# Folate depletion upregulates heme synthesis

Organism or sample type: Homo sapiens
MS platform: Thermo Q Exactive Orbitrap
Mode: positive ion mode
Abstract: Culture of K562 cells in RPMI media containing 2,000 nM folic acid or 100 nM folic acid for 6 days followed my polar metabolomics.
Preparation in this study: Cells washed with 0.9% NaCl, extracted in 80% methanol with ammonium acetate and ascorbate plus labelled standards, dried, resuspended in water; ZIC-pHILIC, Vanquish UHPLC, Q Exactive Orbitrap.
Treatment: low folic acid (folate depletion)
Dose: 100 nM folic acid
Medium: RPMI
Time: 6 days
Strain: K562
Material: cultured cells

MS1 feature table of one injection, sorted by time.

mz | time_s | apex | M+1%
343.064 | 234 | 1.2e6 | -
239.103 | 234 | 1.2e6 | -
338.108 | 234 | 1.1e6 | -
171.040 | 234 | 8.5e5 | -
228.051 | 234 | 7.4e5 | -
808.585 | 234 | 5.1e5 | -
189.087 | 234 | 4.8e5 | -
271.093 | 234 | 4.8e5 | -
255.061 | 234 | 4.8e5 | -
224.103 | 234 | 4.1e5 | -
397.109 | 234 | 4.1e5 | -
240.050 | 234 | 3.3e5 | -
288.108 | 234 | 2.8e5 | -
198.088 | 234 | 2.8e5 | -
118.050 | 234 | 2.8e5 | -
341.098 | 234 | 2.5e5 | -
395.130 | 234 | 2.4e5 | -
307.077 | 234 | 2.4e5 | -
334.077 | 234 | 2.3e5 | -
332.098 | 234 | 2.3e5 | -
763.595 | 234 | 2.2e5 | -
378.103 | 234 | 2.1e5 | -
331.064 | 234 | 2.0e5 | -
744.590 | 234 | 1.9e5 | -
180.029 | 234 | 1.7e5 | -
663.454 | 234 | 1.6e5 | -
812.616 | 234 | 1.6e5 | -
213.051 | 234 | 1.6e5 | -
183.040 | 234 | 1.6e5 | -
774.600 | 234 | 1.5e5 | -
436.110 | 234 | 1.4e5 | -
266.025 | 237 | 4.3e5 | -
358.077 | 237 | 3.0e5 | -
172.133 | 237 | 2.6e5 | -
402.065 | 237 | 2.3e5 | -
265.082 | 237 | 2.3e5 | -
190.035 | 237 | 1.8e5 | -
201.135 | 237 | 1.8e5 | -
140.046 | 237 | 1.7e5 | -
233.056 | 237 | 1.6e5 | -
128.071 | 237 | 1.6e5 | -
208.061 | 237 | 1.4e5 | -
124.040 | 239 | 4.6e5 | -
114.092 | 239 | 3.1e5 | -
278.123 | 239 | 1.2e5 | -
289.067 | 241 | 1.4e6 | 10
213.087 | 241 | 1.4e6 | -
207.088 | 241 | 1.2e6 | -
215.067 | 241 | 1.0e6 | -
162.040 | 241 | 9.7e5 | -
332.061 | 241 | 9.2e5 | -
206.103 | 241 | 6.2e5 | -
143.062 | 241 | 5.9e5 | -
233.113 | 241 | 5.4e5 | -
321.082 | 241 | 5.1e5 | -
167.034 | 241 | 4.5e5 | -
377.119 | 241 | 4.0e5 | -
284.040 | 241 | 3.5e5 | -
114.055 | 241 | 3.1e5 | -
315.174 | 241 | 2.8e5 | -
316.066 | 241 | 2.7e5 | -
184.061 | 241 | 2.6e5 | -
154.050 | 241 | 2.4e5 | -
809.589 | 241 | 2.3e5 | -
320.098 | 241 | 2.3e5 | -
158.009 | 241 | 2.1e5 | -
140.034 | 241 | 2.1e5 | -
297.070 | 241 | 1.9e5 | -
206.066 | 241 | 1.8e5 | -
303.071 | 241 | 1.8e5 | -
238.071 | 241 | 1.5e5 | -
263.124 | 241 | 1.5e5 | -
458.092 | 241 | 1.5e5 | -
109.076 | 241 | 1.4e5 | -
237.086 | 241 | 1.4e5 | -
215.092 | 241 | 1.3e5 | -
262.056 | 241 | 1.3e5 | -
339.111 | 241 | 1.3e5 | -
141.066 | 243 | 1.6e6 | -
227.103 | 243 | 1.5e6 | 11
274.103 | 243 | 9.4e5 | -
184.024 | 243 | 9.4e5 | -
203.103 | 243 | 8.7e5 | -
180.066 | 243 | 7.6e5 | -
292.103 | 243 | 7.2e5 | -
301.103 | 243 | 5.4e5 | -
366.140 | 243 | 5.2e5 | -
233.066 | 243 | 5.1e5 | -
422.093 | 243 | 4.5e5 | -
212.103 | 243 | 3.8e5 | -
255.050 | 243 | 3.8e5 | -
176.056 | 243 | 3.6e5 | -
234.061 | 243 | 3.4e5 | -
198.076 | 243 | 3.4e5 | -
138.066 | 243 | 3.2e5 | -
304.103 | 243 | 3.1e5 | -
294.072 | 243 | 3.1e5 | -
202.035 | 243 | 3.0e5 | -
273.108 | 243 | 2.7e5 | -
176.092 | 243 | 2.6e5 | -
329.098 | 243 | 2.4e5 | -
370.125 | 243 | 2.4e5 | -
228.098 | 243 | 2.2e5 | -
285.108 | 243 | 2.2e5 | -
266.077 | 243 | 2.1e5 | -
282.059 | 243 | 2.0e5 | -
116.034 | 243 | 2.0e5 | -
338.342 | 243 | 2.0e5 | -
189.059 | 243 | 1.9e5 | -
247.045 | 243 | 1.9e5 | -
214.083 | 243 | 1.8e5 | -
687.216 | 243 | 1.8e5 | -
360.093 | 243 | 1.7e5 | -
813.684 | 243 | 1.7e5 | -
181.050 | 243 | 1.7e5 | -
344.068 | 243 | 1.6e5 | -
323.087 | 243 | 1.6e5 | -
113.023 | 243 | 1.6e5 | -
231.061 | 243 | 1.6e5 | -
112.040 | 243 | 1.6e5 | -
161.096 | 243 | 1.6e5 | -
143.045 | 243 | 1.5e5 | -
200.165 | 243 | 1.5e5 | -
355.114 | 243 | 1.5e5 | -
233.077 | 243 | 1.5e5 | -
144.029 | 243 | 1.5e5 | -
361.124 | 243 | 1.3e5 | -
346.114 | 243 | 1.3e5 | -
272.124 | 243 | 1.3e5 | -
354.140 | 243 | 1.3e5 | -
298.104 | 243 | 1.3e5 | -
295.140 | 245 | 8.0e5 | -
178.071 | 245 | 7.2e5 | -
185.100 | 245 | 6.2e5 | -
139.087 | 245 | 5.8e5 | -
246.061 | 245 | 4.8e5 | -
179.093 | 245 | 4.2e5 | -
284.197 | 245 | 4.0e5 | -
200.103 | 245 | 3.2e5 | -
195.077 | 245 | 3.1e5 | -
119.086 | 245 | 2.4e5 | -
115.050 | 245 | 2.4e5 | -
210.088 | 245 | 2.1e5 | -
235.081 | 245 | 1.9e5 | -
298.150 | 245 | 1.9e5 | -
240.142 | 245 | 1.7e5 | -
284.060 | 245 | 1.3e5 | -
314.092 | 247 | 6.2e5 | -
113.035 | 247 | 4.5e5 | -
321.129 | 247 | 2.9e5 | -
209.056 | 247 | 2.3e5 | -
157.091 | 247 | 2.1e5 | -
121.076 | 247 | 1.9e5 | -
180.078 | 247 | 1.5e5 | -
267.098 | 247 | 1.2e5 | -
105.063 | 250 | 1.3e6 | -
87.052 | 250 | 1.1e6 | -
138.055 | 250 | 4.1e5 | -
275.074 | 250 | 3.3e5 | -
286.092 | 250 | 3.0e5 | -
158.095 | 250 | 2.2e5 | -
260.124 | 250 | 2.2e5 | -
134.033 | 250 | 1.6e5 | -
196.108 | 250 | 1.4e5 | -
414.178 | 252 | 8.2e5 | -
181.071 | 252 | 8.1e5 | -
302.071 | 252 | 7.1e5 | -
139.050 | 252 | 5.7e5 | -
330.102 | 252 | 5.3e5 | -
307.026 | 252 | 4.4e5 | 3
386.147 | 252 | 3.6e5 | -
301.074 | 252 | 3.0e5 | -
391.102 | 252 | 2.6e5 | -
413.182 | 252 | 1.9e5 | -
103.039 | 252 | 1.6e5 | -
298.054 | 252 | 1.5e5 | -
181.037 | 252 | 1.5e5 | -
390.104 | 252 | 1.4e5 | -
148.982 | 252 | 1.2e5 | -
287.124 | 252 | 1.2e5 | -
162.053 | 252 | 1.1e5 | -
242.066 | 254 | 1.1e6 | 15
149.045 | 254 | 5.9e5 | -
214.035 | 254 | 3.9e5 | -
331.131 | 254 | 3.0e5 | -
259.045 | 254 | 2.8e5 | -
280.129 | 254 | 2.1e5 | -
323.145 | 254 | 2.0e5 | -
134.118 | 254 | 1.9e5 | -
198.097 | 254 | 1.7e5 | -
313.067 | 254 | 1.7e5 | -
178.123 | 254 | 1.5e5 | -
117.066 | 254 | 1.5e5 | -
127.039 | 254 | 1.4e5 | -
223.119 | 254 | 1.1e5 | -
212.067 | 254 | 1.1e5 | -
162.076 | 256 | 1.4e6 | -
300.069 | 256 | 9.5e5 | -
143.076 | 256 | 6.3e5 | -
164.034 | 256 | 5.4e5 | -
452.104 | 256 | 3.3e5 | -
251.088 | 256 | 2.4e5 | -
129.139 | 256 | 2.2e5 | -
331.077 | 256 | 2.0e5 | -
296.035 | 256 | 1.8e5 | -
158.081 | 256 | 1.4e5 | -
193.109 | 256 | 1.1e5 | -
357.093 | 256 | 1.1e5 | -
240.098 | 256 | 1.0e5 | -
107.061 | 258 | 1.3e6 | -
140.046 | 258 | 1.2e6 | -
144.079 | 258 | 8.6e5 | -
375.090 | 258 | 4.3e5 | -
172.108 | 258 | 1.6e5 | -
316.043 | 258 | 1.3e5 | -
303.071 | 258 | 1.1e5 | -
197.092 | 260 | 9.6e5 | -
143.076 | 260 | 8.5e5 | -
214.119 | 260 | 7.3e5 | -
370.135 | 260 | 3.8e5 | -
398.166 | 260 | 2.8e5 | -
143.128 | 260 | 2.4e5 | -
236.077 | 260 | 1.7e5 | -
268.103 | 260 | 1.7e5 | -
278.025 | 260 | 1.6e5 | -
269.077 | 260 | 1.1e5 | -
112.087 | 263 | 7.0e5 | -
143.089 | 263 | 5.5e5 | -
191.049 | 263 | 5.4e5 | -
139.051 | 263 | 5.2e5 | -
142.111 | 263 | 4.0e5 | -
455.139 | 263 | 3.3e5 | -
480.136 | 263 | 2.8e5 | -
188.201 | 263 | 1.6e5 | -
255.038 | 263 | 1.4e5 | -
359.109 | 263 | 1.3e5 | -
230.114 | 263 | 1.2e5 | -
85.076 | 265 | 4.2e5 | -
222.061 | 265 | 3.2e5 | -
226.032 | 267 | 9.7e5 | -
273.072 | 267 | 9.2e5 | -
156.066 | 267 | 7.8e5 | -
181.061 | 267 | 7.1e5 | -
121.040 | 267 | 5.6e5 | -
88.022 | 267 | 4.7e5 | -
258.074 | 267 | 3.9e5 | -
109.040 | 267 | 3.2e5 | -
221.116 | 267 | 3.2e5 | -
218.079 | 267 | 2.8e5 | -
98.071 | 267 | 2.7e5 | -
213.051 | 267 | 2.7e5 | -
182.092 | 267 | 1.8e5 | -
346.077 | 267 | 1.8e5 | -
446.091 | 267 | 1.8e5 | -
182.056 | 267 | 1.7e5 | -
253.082 | 269 | 1.3e6 | 17
184.097 | 269 | 1.1e6 | -
218.066 | 269 | 7.9e5 | -
221.077 | 269 | 6.2e5 | -
123.055 | 269 | 5.4e5 | -
218.139 | 269 | 5.2e5 | -
172.024 | 269 | 5.1e5 | -
275.124 | 269 | 5.0e5 | -
290.153 | 269 | 4.5e5 | -
240.072 | 269 | 4.2e5 | -
406.098 | 269 | 4.0e5 | -
189.052 | 269 | 3.3e5 | -
90.055 | 269 | 2.8e5 | -
321.056 | 269 | 2.7e5 | -
149.035 | 269 | 2.6e5 | -
334.077 | 269 | 2.6e5 | -
261.061 | 269 | 2.3e5 | -
324.092 | 269 | 2.1e5 | -
424.109 | 269 | 2.0e5 | -
356.060 | 269 | 1.8e5 | -
704.578 | 269 | 1.7e5 | -
316.066 | 269 | 1.5e5 | -
416.082 | 269 | 1.3e5 | -
375.119 | 271 | 1.2e6 | 23
283.051 | 271 | 3.4e5 | -
242.077 | 271 | 3.1e5 | -
243.078 | 271 | 2.3e5 | -
809.588 | 271 | 1.9e5 | -
168.077 | 271 | 1.8e5 | -
744.590 | 271 | 1.7e5 | -
308.078 | 271 | 1.2e5 | -
337.077 | 273 | 1.5e6 | 15
353.117 | 273 | 1.2e6 | 19
245.027 | 273 | 1.0e6 | -
432.144 | 273 | 7.7e5 | 26
153.030 | 273 | 4.5e5 | -
404.083 | 273 | 4.4e5 | -
382.135 | 273 | 4.3e5 | -
112.039 | 273 | 3.8e5 | -
361.173 | 273 | 3.2e5 | -
114.066 | 273 | 3.1e5 | -
285.072 | 273 | 2.9e5 | -
267.009 | 273 | 2.9e5 | -
242.027 | 273 | 2.7e5 | -
579.131 | 273 | 2.6e5 | -
218.103 | 273 | 2.5e5 | -
375.033 | 273 | 2.4e5 | -
84.509 | 273 | 2.1e5 | -
763.595 | 273 | 1.9e5 | -
412.109 | 273 | 1.7e5 | -
414.065 | 273 | 1.6e5 | -
197.045 | 273 | 1.5e5 | -
278.124 | 273 | 1.3e5 | -
176.092 | 273 | 1.2e5 | -
132.066 | 275 | 9.6e5 | -
687.215 | 275 | 7.9e5 | 46
524.126 | 275 | 7.9e5 | 21
188.046 | 275 | 5.4e5 | -
278.087 | 275 | 5.1e5 | -
101.035 | 275 | 4.6e5 | -
199.108 | 275 | 4.6e5 | -
121.003 | 275 | 4.3e5 | -
432.114 | 275 | 4.1e5 | -
409.109 | 275 | 3.9e5 | -
220.082 | 275 | 3.8e5 | -
392.083 | 275 | 3.4e5 | -
159.029 | 275 | 3.0e5 | -
185.032 | 275 | 2.8e5 | -
735.574 | 275 | 2.7e5 | -
133.061 | 275 | 2.5e5 | -
118.082 | 275 | 2.5e5 | -
327.082 | 275 | 2.5e5 | -
303.082 | 275 | 2.4e5 | -
243.050 | 275 | 2.1e5 | -
310.113 | 275 | 2.0e5 | -
286.056 | 275 | 2.0e5 | -
123.019 | 275 | 1.9e5 | -
268.045 | 275 | 1.9e5 | -
158.165 | 275 | 1.9e5 | -
265.082 | 275 | 1.8e5 | -
304.103 | 275 | 1.6e5 | -
187.987 | 275 | 1.6e5 | -
261.072 | 275 | 1.6e5 | -
774.600 | 275 | 1.5e5 | -
387.056 | 275 | 1.5e5 | -
228.232 | 275 | 1.4e5 | -
111.055 | 278 | 1.5e6 | -
83.013 | 278 | 1.4e6 | -
220.045 | 278 | 1.4e6 | -
351.032 | 278 | 8.6e5 | -
329.050 | 278 | 5.8e5 | -
516.099 | 278 | 5.6e5 | -
358.077 | 278 | 5.5e5 | -
367.006 | 278 | 4.4e5 | -
127.039 | 278 | 3.9e5 | -
174.040 | 278 | 3.7e5 | -
203.049 | 278 | 3.3e5 | -
316.086 | 278 | 3.0e5 | -
189.040 | 278 | 2.7e5 | -
233.163 | 278 | 2.7e5 | -
135.067 | 278 | 2.4e5 | -
394.098 | 278 | 1.9e5 | -
252.071 | 278 | 1.7e5 | -
215.139 | 280 | 9.8e5 | -
156.029 | 280 | 7.8e5 | -
156.077 | 280 | 7.2e5 | -
196.108 | 280 | 5.2e5 | -
188.048 | 280 | 4.2e5 | -
806.569 | 280 | 1.8e5 | -
255.061 | 280 | 1.4e5 | -
187.072 | 282 | 1.0e6 | -
374.120 | 282 | 7.1e5 | -
408.054 | 282 | 5.7e5 | -
299.087 | 282 | 5.3e5 | -
274.054 | 282 | 4.7e5 | -
128.034 | 282 | 4.5e5 | -
192.051 | 282 | 3.4e5 | -
242.158 | 282 | 3.1e5 | -
193.084 | 282 | 2.9e5 | -
250.030 | 282 | 2.0e5 | -
235.093 | 282 | 2.0e5 | -
812.615 | 282 | 1.9e5 | -
242.085 | 282 | 1.8e5 | -
138.055 | 282 | 1.8e5 | -
201.077 | 282 | 1.8e5 | -
196.072 | 282 | 1.6e5 | -
229.155 | 284 | 1.1e6 | -
232.129 | 284 | 8.8e5 | -
238.032 | 284 | 8.7e5 | -
337.065 | 284 | 7.6e5 | -
209.053 | 284 | 7.5e5 | -
348.093 | 284 | 3.5e5 | -
142.050 | 284 | 3.5e5 | -
232.019 | 284 | 3.4e5 | -
810.600 | 284 | 2.6e5 | -
144.029 | 284 | 2.3e5 | -
361.124 | 284 | 2.1e5 | -
813.684 | 284 | 2.1e5 | -
194.066 | 284 | 1.7e5 | -
266.114 | 284 | 1.6e5 | -
185.140 | 284 | 1.4e5 | -
261.080 | 284 | 1.3e5 | -
242.114 | 284 | 1.3e5 | -
287.124 | 286 | 7.9e5 | -
118.065 | 286 | 4.6e5 | -
